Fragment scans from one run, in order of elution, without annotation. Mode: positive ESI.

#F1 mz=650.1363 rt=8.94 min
401.1159 8
472.0704 8
490.2316 9
525.1558 8
555.1443 33
556.1500 22
559.4838 9
591.1249 36
592.1279 27
593.1333 11
603.4093 8
604.1615 14
614.1601 28
616.1693 18
632.1585 13
647.1880 11
648.1388 11
650.1407 100

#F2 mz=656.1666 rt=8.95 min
235.1138 11
327.1302 13
375.1801 11
402.2594 12
412.9472 13
461.1035 12
547.4040 15
558.1628 16
576.1293 12
579.1777 12
615.4820 15
615.7484 12
616.1742 100
617.1815 18
618.1844 14
625.0573 14
641.2390 12
653.1374 25

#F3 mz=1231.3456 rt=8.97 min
158.9701 6
311.1260 8
498.1482 11
558.7935 7
560.1408 7
569.1769 7
569.2177 9
571.1808 19
571.2289 11
613.1671 7
615.1655 100
616.1694 53
634.1113 7
948.2500 7
985.2794 7
1054.9474 7
1136.0896 6
1231.3530 23

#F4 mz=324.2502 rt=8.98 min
137.1282 37
161.0937 36
199.1692 59
201.1785 32
207.0762 42
220.1170 45
230.9898 35
235.1354 33
254.1075 37
258.1576 42
274.9220 52
277.0985 32
305.2143 36
306.8105 41
308.1317 46
309.2773 36
320.0856 36
324.2484 100

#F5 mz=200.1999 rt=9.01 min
97.9673 9
111.0802 9
112.9887 9
114.9563 10
130.1289 10
131.0331 7
150.9723 10
156.0784 11
158.0166 12
158.1515 9
159.9455 9
163.1465 11
165.1269 9
167.1486 7
172.0727 8
186.0899 10
192.0818 9
200.1989 100

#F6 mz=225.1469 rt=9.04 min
108.0650 16
119.0849 14
125.0720 8
140.0522 11
143.9718 8
157.9816 14
166.9353 10
185.0500 15
194.1039 15
202.9575 8
206.9303 12
206.9790 10
207.1678 12
209.0059 21
220.9672 9
225.1472 100

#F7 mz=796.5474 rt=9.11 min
146.0616 24
201.1093 20
234.9249 36
285.8597 25
300.2540 23
301.0675 22
432.2721 22
445.1422 21
536.6113 24
561.3287 20
596.8107 25
618.1729 25
633.2749 22
633.9805 24
677.2770 23
725.5547 22
747.1754 22
796.5552 100

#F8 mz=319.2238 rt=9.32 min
103.0916 5
127.0497 6
133.0938 4
139.0743 5
160.9716 6
165.1474 7
176.1518 7
251.1282 8
252.1120 6
270.8960 5
271.0923 6
284.2123 6
291.0292 4
299.0088 4
304.1902 5
307.2078 4
317.1771 5
319.2240 100

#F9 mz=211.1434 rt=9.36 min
98.9774 12
107.0671 15
130.0859 13
130.9989 10
135.1104 10
137.0712 10
138.1264 13
154.0682 17
165.0860 10
166.1170 10
175.1242 10
179.0897 12
183.1487 18
194.1593 12
198.1099 10
203.0312 11
209.0865 14
211.1439 100

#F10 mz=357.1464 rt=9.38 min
117.0695 12
121.0650 9
124.0847 14
128.9817 10
141.0505 9
144.0649 10
158.9676 14
162.1136 10
173.0782 9
231.1772 10
281.2839 11
297.2684 11
313.2054 12
319.2113 15
321.2403 11
323.0945 11
336.0756 10
357.1462 100

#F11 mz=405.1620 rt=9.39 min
155.0073 7
224.1673 7
229.0843 7
263.1065 6
268.9036 7
315.1257 7
339.0926 6
339.2207 10
341.2228 8
347.1014 6
347.2162 7
351.1396 7
369.1456 7
370.1621 8
387.1556 11
394.6648 7
403.1666 7
405.1596 100

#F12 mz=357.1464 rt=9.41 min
99.0426 7
109.1007 7
121.1043 7
185.1338 8
197.0730 7
211.0831 8
224.1017 9
267.1297 8
296.2202 7
302.0480 10
302.1206 9
317.1969 7
323.2408 7
323.2658 9
329.9987 11
331.0544 7
355.2878 9
357.1454 100

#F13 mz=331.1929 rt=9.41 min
92.0616 41
103.0490 43
106.0881 48
116.0692 51
185.0229 43
187.0103 43
195.0105 41
204.0322 40
223.1771 40
250.2277 42
261.1719 62
288.1162 49
295.1844 43
303.9374 43
313.1812 100
313.2191 44
315.0087 39
315.2419 40

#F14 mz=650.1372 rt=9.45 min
184.0749 17
240.1210 26
335.1662 19
336.1649 17
357.1409 20
473.5099 18
555.1430 72
556.1418 31
557.1548 20
591.1175 45
592.1234 31
603.1652 26
607.3223 18
614.1558 36
615.1814 36
647.3447 18
648.1402 22
650.1345 100

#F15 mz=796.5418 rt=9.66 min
121.0627 9
131.0655 8
133.0477 7
133.0871 7
146.9928 8
147.0802 7
163.0755 6
173.0963 6
233.1898 15
233.2307 7
277.2132 24
278.2169 10
283.1771 7
289.1833 8
403.2488 7
557.1540 8
779.5059 10
796.5381 100

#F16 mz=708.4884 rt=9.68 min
121.0640 5
133.0860 9
147.0771 5
149.0930 4
165.0914 8
177.1101 8
184.0730 15
185.0754 7
222.1468 6
233.1884 11
277.2199 12
278.2171 6
372.1672 4
691.4625 18
692.4636 4
704.5703 10
705.5844 7
708.4878 100

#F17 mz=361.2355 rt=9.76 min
109.0966 7
137.0676 7
145.0950 5
150.0918 10
163.0768 13
179.9955 9
184.0858 5
225.1416 6
238.1291 7
247.1648 7
249.1063 5
288.1973 9
300.9091 8
301.0711 8
331.1771 6
341.0591 13
359.1408 7
361.2330 100

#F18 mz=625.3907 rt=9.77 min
168.0132 6
171.0598 7
177.1133 6
183.0972 6
217.0836 7
245.9973 6
303.1339 6
354.9487 6
393.9698 10
404.8595 7
413.9795 6
415.9644 7
479.0374 7
599.6263 6
622.0276 19
622.4404 11
623.0339 12
625.3897 100

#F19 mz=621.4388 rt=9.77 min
121.0628 41
133.0844 55
147.0845 41
177.1218 40
277.2140 52
303.2239 31
393.9676 37
403.2331 33
413.9791 31
415.9727 38
455.9738 35
475.9811 38
477.9851 39
540.0114 100
603.4114 78
618.1752 56
619.1797 44
621.4376 88

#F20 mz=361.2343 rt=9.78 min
125.1298 13
131.0922 12
163.0734 29
190.1278 12
205.1554 9
249.1095 9
282.2781 11
302.0792 11
305.1413 9
321.0963 12
324.2889 9
326.1423 12
326.2572 12
327.2059 9
327.2742 11
341.2483 11
344.0339 13
361.2338 100

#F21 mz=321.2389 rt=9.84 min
103.0541 20
138.9453 11
145.0592 11
154.9356 9
155.0618 11
172.0598 8
195.0162 15
207.0572 11
207.1163 8
238.1231 11
252.0362 9
252.1217 11
268.8677 9
279.9718 15
300.1200 8
319.0810 11
319.2289 25
321.2406 100

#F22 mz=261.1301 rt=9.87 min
93.9135 6
109.1028 12
119.0827 22
149.0124 8
150.0991 12
151.0065 11
151.1431 10
155.0766 11
161.1304 13
184.9878 15
194.0125 15
224.0958 14
244.9944 7
245.2216 12
258.9983 10
259.2031 6
261.1308 100

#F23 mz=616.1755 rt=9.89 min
123.1253 3
321.2365 3
337.2752 3
498.1484 7
499.1446 4
500.1510 4
543.1398 3
555.1667 6
557.1622 68
557.2515 3
558.1656 33
559.1685 7
562.2144 3
602.1501 3
603.4177 3
614.1746 8
614.3827 3
616.1765 100

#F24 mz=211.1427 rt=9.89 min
98.0577 10
125.0697 12
130.9984 13
133.0844 10
137.0675 14
138.1273 12
148.0045 16
149.0087 10
152.0635 11
163.0767 16
167.0559 12
175.1474 14
183.1428 14
194.0095 13
195.1258 11
196.1206 18
209.0776 10
211.1433 100

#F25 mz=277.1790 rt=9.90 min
108.0442 26
115.0498 19
116.0563 29
117.0672 28
123.1143 27
124.0879 24
156.0086 20
173.1251 29
185.1201 28
186.0328 23
188.0583 25
198.0873 20
204.0449 100
231.0137 22
235.1717 26
246.9365 20
254.0755 32
277.1785 41

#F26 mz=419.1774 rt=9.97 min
149.0220 15
164.9199 17
179.0259 15
209.0144 13
216.9840 14
325.1952 14
332.9593 13
339.1801 21
342.2662 22
365.1460 16
380.2415 14
383.1542 23
389.2724 16
399.7513 16
401.1616 15
402.1683 16
410.1646 14
419.1741 100

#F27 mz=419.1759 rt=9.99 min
146.9953 11
183.0434 13
195.1243 11
246.9803 11
264.0002 11
311.1432 11
337.2096 12
355.2243 17
360.2906 10
363.1830 13
365.1558 13
371.3127 10
373.0117 11
383.1556 19
389.2763 14
401.1660 11
401.2025 11
419.1734 100

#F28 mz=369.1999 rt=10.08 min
104.1092 25
107.0876 23
124.0912 26
162.9508 25
180.9554 33
216.1444 19
234.9872 21
257.0279 19
261.1461 23
317.2812 20
345.2057 20
349.1854 22
350.1856 20
353.2128 19
367.1817 19
367.2359 34
367.2825 25
369.1991 100

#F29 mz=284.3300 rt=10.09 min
131.0193 12
133.0867 9
161.9819 7
174.1048 7
199.1660 9
204.1855 9
211.9620 8
214.1091 9
222.2248 7
230.9866 6
233.2308 4
239.1455 9
267.1686 4
268.9229 8
269.2066 8
269.2490 9
282.1745 5
284.3303 100

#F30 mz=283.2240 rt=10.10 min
111.0779 16
147.1350 19
149.1287 18
156.8913 22
160.1148 16
172.9576 16
181.0984 20
181.1546 16
195.0908 16
209.1723 16
213.1095 20
264.2293 16
264.9569 16
267.2106 17
270.0779 18
272.0810 20
281.1466 21
283.2242 100

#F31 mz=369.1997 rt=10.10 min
118.9155 34
136.9235 48
138.9193 44
151.1431 33
154.9328 56
180.9540 50
190.9590 31
216.9750 42
264.1582 31
264.2664 48
303.2789 30
318.1709 32
319.2888 32
345.2126 34
351.1606 31
362.2589 45
367.2782 47
369.1953 100

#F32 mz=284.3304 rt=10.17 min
99.0860 8
103.0752 11
111.1178 8
123.0812 9
138.0117 8
149.0559 7
162.1362 9
163.1452 7
184.1450 10
186.1548 8
189.1612 7
218.2743 7
228.9395 6
246.2285 20
257.2414 10
269.1771 7
276.9129 9
284.3291 100

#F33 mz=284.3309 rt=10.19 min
109.1004 12
121.1021 12
131.1194 12
139.0506 7
158.0539 9
159.0101 9
183.1187 12
204.1798 10
215.1489 13
224.8641 13
226.1119 14
230.8929 7
239.1486 6
250.1113 9
259.1229 11
265.1772 9
267.2303 10
284.3318 100

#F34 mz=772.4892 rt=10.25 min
120.9709 15
161.9642 18
184.0695 13
231.2042 21
272.8525 13
366.8444 13
383.3104 19
389.1705 20
495.1696 13
511.2184 13
524.2726 15
616.1803 30
617.1751 13
623.9845 14
631.5604 19
712.4049 13
757.8643 17
772.4825 100

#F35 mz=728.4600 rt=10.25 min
146.9817 21
281.2770 15
309.2981 16
371.1615 14
413.2601 21
542.4886 15
543.4833 19
544.5170 13
590.5646 15
596.1215 13
641.3702 13
643.9959 14
658.0765 17
667.4838 20
725.5535 58
725.7160 18
726.5555 38
728.4632 100

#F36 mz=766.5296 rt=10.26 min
133.0871 19
134.0885 12
147.0797 25
151.1481 11
191.0993 10
247.2042 22
274.2235 10
291.2287 32
292.2374 12
298.0810 12
306.8869 9
334.1828 11
339.1911 11
384.3107 11
397.2356 9
458.1884 10
749.5044 11
766.5291 100

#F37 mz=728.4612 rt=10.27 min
90.9814 16
146.9816 31
155.1805 13
184.1046 12
262.9482 13
287.1418 15
359.0955 13
383.3023 13
389.1939 13
457.0487 13
502.4999 13
543.4893 16
563.5447 13
589.5545 15
666.4690 16
725.5579 73
726.5649 36
728.4594 100

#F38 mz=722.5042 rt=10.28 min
119.0501 11
121.0641 12
133.0851 19
164.9940 8
176.1015 8
177.1119 10
184.0721 13
247.2040 40
291.2322 9
292.2349 12
335.2558 9
383.3140 11
384.2253 9
542.4884 14
583.7848 8
705.4794 12
707.4896 9
722.5031 100

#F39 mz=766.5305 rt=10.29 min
117.0672 11
121.0616 10
131.0905 13
149.1143 10
167.1022 10
184.0696 10
208.1933 12
239.0933 10
246.1220 10
247.2048 25
291.2336 27
408.1140 11
428.2889 12
587.2001 13
620.1766 12
749.4910 16
750.5031 11
766.5338 100

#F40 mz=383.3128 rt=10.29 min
147.1159 12
187.0538 8
197.1205 12
237.9941 9
250.2528 10
279.1836 12
297.1756 10
324.3272 15
340.1511 8
352.7274 10
359.1634 9
359.2048 8
367.2787 10
371.7803 9
372.7738 10
373.2883 9
381.2757 9
383.3113 100

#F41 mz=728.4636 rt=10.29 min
121.0978 11
146.9778 23
155.0641 13
184.0726 18
249.2601 12
365.1483 12
371.1730 11
385.3094 11
480.2607 11
522.5308 11
550.2359 13
589.5540 17
590.5529 14
591.5660 11
725.5552 39
726.5590 21
726.6106 13
728.4626 100

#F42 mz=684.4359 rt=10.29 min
111.0404 13
223.1623 10
257.1332 11
325.2346 10
364.2774 12
383.3125 19
392.2985 11
396.3250 10
420.1776 10
444.0819 13
504.8736 12
521.1275 13
568.2976 11
596.1749 10
620.7808 12
643.9960 10
656.1732 14
684.4356 100

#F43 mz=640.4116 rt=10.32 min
142.0650 16
271.1514 14
277.1347 12
315.1713 10
317.1755 13
339.0812 11
347.1788 10
356.8650 10
371.1568 19
372.1674 10
419.2326 11
423.0920 10
428.3175 10
465.0993 10
478.3499 10
553.2922 10
638.2222 11
640.4109 100

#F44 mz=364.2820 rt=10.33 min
139.0764 8
159.0025 9
184.9039 7
191.0746 10
193.0444 8
223.0998 11
227.1833 10
247.2053 7
252.0485 7
262.2459 7
266.1525 9
289.8599 6
305.2106 10
324.3174 7
339.1508 11
342.2183 7
362.3424 7
364.2813 100

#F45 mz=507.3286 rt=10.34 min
117.9896 11
140.0793 9
183.0884 9
192.9422 7
243.1202 14
258.0424 8
301.1538 9
371.1621 8
371.2054 8
389.1782 10
413.1614 11
421.2336 10
437.1465 9
444.2493 10
462.5219 7
487.3178 8
488.2706 8
507.3284 100

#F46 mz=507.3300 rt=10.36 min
119.0827 10
119.9672 9
128.1589 8
134.0885 9
171.0598 10
227.1205 9
238.9796 8
247.1992 10
287.1453 11
288.9537 9
308.9976 9
331.2168 10
339.3047 11
365.3040 9
371.1647 13
412.2973 12
422.2339 9
507.3288 100

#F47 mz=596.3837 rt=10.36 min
133.0891 10
171.0623 13
172.0623 11
264.2652 10
271.1427 12
342.1559 12
351.1350 13
424.7581 11
433.3104 14
440.2362 12
460.9416 11
505.1372 11
509.2696 18
511.2794 13
552.0841 10
553.1262 11
576.4257 17
596.3846 100

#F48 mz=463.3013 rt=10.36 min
136.9280 9
147.0749 9
156.0733 16
182.0764 11
221.0470 9
238.2027 9
245.1406 10
324.8942 10
354.3946 10
355.1734 9
367.0996 9
375.0918 9
381.6812 10
386.1840 9
420.2266 9
439.1898 10
455.1172 14
463.3035 100

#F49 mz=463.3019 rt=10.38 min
99.0564 9
170.0861 9
199.0903 10
212.0316 8
215.0907 9
215.9866 9
223.0702 8
247.1992 10
289.9853 8
290.9475 8
303.1097 9
337.1650 9
369.2586 9
378.1976 9
389.2097 9
391.2125 10
420.0187 9
463.3026 100

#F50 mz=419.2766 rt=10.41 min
111.0005 10
149.0220 8
171.1402 10
203.1442 9
209.1207 8
259.2412 9
342.2881 8
350.1445 8
364.2672 9
365.1467 11
384.1686 8
386.2032 10
389.7744 8
401.1685 20
402.1649 23
402.2554 7
417.2972 13
419.2766 100

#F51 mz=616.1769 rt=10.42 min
169.1126 4
189.1585 3
293.9934 3
371.2276 9
371.2622 3
380.2839 4
385.3871 4
433.2397 3
498.1502 8
499.1541 4
555.1641 8
556.1705 4
557.1635 59
558.1647 26
559.1714 7
560.1538 4
614.1782 8
616.1753 100

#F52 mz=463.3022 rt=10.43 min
114.9645 4
155.0690 5
156.0732 5
164.0988 4
175.0898 4
184.0964 5
289.1292 4
302.9971 4
333.1913 4
337.1604 10
338.1592 5
350.2971 4
377.1906 4
406.1922 4
420.1284 5
425.9098 4
438.1801 4
463.3012 100

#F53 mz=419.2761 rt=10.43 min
116.0498 4
142.0653 4
171.0655 5
177.1158 4
179.9100 4
186.1304 4
230.8958 4
293.1428 5
310.0080 4
341.2590 4
364.0586 4
365.1396 6
377.1542 4
380.2627 7
389.2604 4
394.6563 4
401.1703 6
419.2758 100

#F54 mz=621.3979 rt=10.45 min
225.0459 13
232.9150 14
269.9370 18
339.2934 13
347.1786 12
371.2347 14
372.2373 16
393.9672 30
415.9694 13
443.8763 13
453.2071 72
454.2127 18
540.0058 21
558.0135 20
559.1761 18
618.4506 14
619.1800 14
621.3976 100

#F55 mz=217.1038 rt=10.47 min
130.0788 7
146.9976 8
150.1257 7
154.0161 10
177.0866 8
188.1345 8
197.0784 5
200.9598 10
215.1176 8
215.1399 8
217.1038 100

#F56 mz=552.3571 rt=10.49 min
123.0414 31
127.0427 39
156.0781 31
177.1157 35
184.0666 38
226.9495 33
264.2649 35
282.2444 31
303.1508 30
321.1885 31
334.8915 35
345.2328 37
350.8925 33
351.9881 30
373.3339 38
457.1885 30
475.4042 29
552.3630 100

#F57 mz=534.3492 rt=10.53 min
182.0305 11
205.1179 9
273.2264 9
276.1621 10
301.0877 14
309.3360 11
340.7556 14
365.1593 100
366.1637 26
371.2623 11
375.2489 11
396.8824 10
400.7850 9
420.8780 9
438.2396 11
449.3077 10
532.3822 10
534.3511 49

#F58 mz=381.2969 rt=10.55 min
136.1150 5
139.0460 5
144.0815 6
172.9866 6
177.0525 5
178.0431 5
182.1006 5
191.1818 6
195.1202 5
292.8393 7
343.2968 5
345.2259 6
345.3035 6
371.2698 11
372.7815 6
375.1804 7
379.2275 9
381.2962 100

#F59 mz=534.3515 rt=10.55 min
283.1840 7
292.3156 6
310.7753 7
312.9625 9
327.2310 6
365.1597 100
365.2242 9
366.1625 37
366.8559 6
367.1581 10
392.2788 8
400.7858 7
405.2556 6
481.2545 6
527.3132 8
531.4067 6
532.3959 12
534.3501 25

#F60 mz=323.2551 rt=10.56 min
140.0771 4
153.0213 4
153.1763 3
156.1405 3
180.0436 4
185.1582 5
186.2204 10
189.0576 3
209.1928 3
222.0324 3
224.1286 4
266.2534 3
275.2024 3
277.0919 6
286.2635 3
290.1581 3
304.2011 5
323.2551 100

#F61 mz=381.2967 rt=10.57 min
105.0669 5
162.9437 4
198.9699 4
200.9968 4
216.9761 5
246.1315 4
251.1879 6
320.3275 5
321.1984 4
323.2482 12
339.1753 4
353.2281 4
357.2436 7
370.2527 5
371.2595 10
372.2599 4
372.7625 5
381.2976 100

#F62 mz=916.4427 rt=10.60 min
198.0621 9
223.1057 9
302.9330 9
393.2320 10
475.9571 9
550.8186 10
551.5047 13
571.1871 9
577.1127 10
594.6951 8
614.1799 12
616.1732 100
617.1751 22
617.2610 9
618.1787 10
634.1858 12
762.9401 10
784.1490 8

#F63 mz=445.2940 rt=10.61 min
113.0563 12
150.9845 12
163.1149 11
210.1138 13
225.9357 10
228.1313 12
231.0712 15
248.9118 10
277.1088 43
278.1185 37
299.1322 10
339.2205 9
381.2850 10
427.0186 13
436.3448 14
437.1757 10
443.7929 18
445.2942 100

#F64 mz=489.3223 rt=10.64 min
98.9773 14
178.1148 11
221.0500 12
221.1298 13
278.9716 11
321.1339 80
322.1374 26
323.1433 22
339.2059 12
345.2444 12
355.0873 12
368.3234 11
370.9338 12
429.2704 15
447.2851 16
462.9584 18
487.3086 14
489.3202 100

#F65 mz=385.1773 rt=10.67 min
130.0495 12
151.1482 11
174.8006 13
177.1450 8
182.1140 9
184.2044 11
215.1373 10
306.6815 10
313.2086 14
325.0160 14
337.3411 10
346.9604 7
349.3268 8
367.3276 10
371.2592 14
382.2988 7
383.3257 8
385.1774 100

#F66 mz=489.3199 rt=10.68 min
131.0125 7
227.1954 8
235.1017 10
263.1288 10
280.1212 10
281.1436 9
311.0311 8
321.1358 61
321.2352 8
322.1371 17
323.1328 8
326.3146 10
364.3964 9
431.2851 9
440.2653 8
447.2818 21
472.8701 8
489.3209 100

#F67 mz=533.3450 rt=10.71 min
127.0425 14
161.0745 11
214.0826 13
233.1666 10
251.1651 12
269.1343 10
362.2661 12
365.1579 81
365.2019 11
366.1622 25
367.1431 19
370.1675 12
373.3066 12
386.1694 11
417.2844 13
485.3003 14
525.6242 11
533.3464 100

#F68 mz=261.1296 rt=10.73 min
136.0822 11
137.0929 9
153.0676 10
173.1196 8
185.0468 9
188.8740 8
217.0773 8
230.0957 10
245.1027 9
259.1129 10
261.1277 100

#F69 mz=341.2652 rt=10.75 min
105.0670 11
109.0966 10
137.1374 11
153.0532 12
155.0790 12
161.1304 11
175.0636 12
184.0696 22
206.0704 11
238.0617 12
247.2461 11
264.2611 11
281.1765 14
311.0488 15
323.1122 10
323.2337 12
339.2817 20
341.2664 100

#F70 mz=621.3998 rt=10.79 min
105.9838 33
245.9350 52
248.9778 52
329.9591 40
413.9725 47
419.9660 36
453.2154 62
455.9919 35
477.9782 39
478.0090 36
524.6098 35
540.0085 100
545.1697 39
559.1599 61
616.1606 44
618.1868 52
619.1765 39
621.3956 78

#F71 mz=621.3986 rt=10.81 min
173.0781 30
227.0007 18
266.9250 19
299.0703 17
329.9554 17
374.0376 21
391.9814 18
408.9216 18
413.9754 24
453.2022 29
455.9883 23
475.9902 23
540.0056 42
558.0030 22
559.1614 25
617.1949 19
618.1781 28
621.4014 100

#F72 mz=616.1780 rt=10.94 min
205.2011 3
299.1222 3
313.2688 4
343.7761 4
433.1991 3
475.7410 3
496.1792 4
498.1503 16
544.1555 5
555.1671 4
556.1589 5
557.1635 61
557.4130 4
558.1658 28
559.1696 5
595.3264 4
614.1811 12
616.1785 100

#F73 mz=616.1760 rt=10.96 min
252.1496 3
291.2320 3
319.2253 4
342.0309 3
433.8900 4
498.1474 9
502.1926 4
539.1520 3
547.0835 3
556.1675 4
557.1660 78
557.2391 4
558.1665 24
559.1688 8
599.1882 5
614.1821 9
614.3895 3
616.1763 100

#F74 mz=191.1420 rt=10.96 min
92.8971 6
133.0684 13
134.0678 9
134.0955 8
135.0525 6
140.9512 10
144.0553 8
148.0771 16
151.9362 9
155.0146 9
158.0040 14
161.0941 12
162.1135 10
163.1149 7
175.1109 9
182.1274 10
189.1310 8
191.1422 100

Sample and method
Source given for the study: mixed oral bacterial isolates
MS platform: maXis
Material: biofilm extract
Study: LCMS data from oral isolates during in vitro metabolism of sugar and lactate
